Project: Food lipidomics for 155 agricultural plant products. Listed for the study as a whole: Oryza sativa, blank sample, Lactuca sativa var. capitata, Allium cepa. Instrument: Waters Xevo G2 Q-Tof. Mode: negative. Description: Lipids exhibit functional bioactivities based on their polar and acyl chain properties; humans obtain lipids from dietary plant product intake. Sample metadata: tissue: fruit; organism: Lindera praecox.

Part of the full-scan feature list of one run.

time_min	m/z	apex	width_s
7.61	735.4596	3.0e2	2
7.62	299.2046	5.1e2	2
7.62	783.6013	2.9e2	2
7.62	123.0567	2.2e2	1
7.62	101.9334	1.9e2	2
7.62	611.5275	4.1e2	3
7.62	691.4355	1.6e2	2
7.62	732.4414	3.9e2	1
7.62	771.3828	3.7e2	2
7.62	165.0186	1.6e2	3
7.63	674.4814	4.1e2	2
7.63	760.4680	2.6e2	1
7.63	322.7174	2.3e2	2
7.63	683.4579	2.0e2	3
7.63	124.0514	1.7e2	2
7.63	146.9663	1.6e2	1
7.63	781.4356	3.3e2	1
7.64	756.4429	4.6e2	4
7.64	780.4552	3.3e2	1
7.64	134.0373	1.9e2	3
7.65	698.4732	3.9e2	2
7.65	699.4930	3.4e2	3
7.65	320.7127	2.0e2	3
7.65	734.4728	3.1e2	3
7.66	754.4399	1.9e2	3
7.67	740.4603	2.1e2	2
7.67	755.4300	1.9e2	4
7.68	219.8496	4.6e2	1
7.68	755.5756	3.8e2	1
7.68	769.4319	2.4e2	2
7.68	319.2193	1.7e2	2
7.68	758.4567	6.2e2	3
7.68	694.4559	5.5e2	4
7.68	647.4705	1.6e2	2
7.69	322.7158	3.3e2	3
7.69	731.4410	2.1e2	2
7.69	221.8416	1.8e2	7
7.70	611.5458	2.9e2	2
7.70	187.9418	2.6e2	1
7.70	691.4261	3.4e2	1
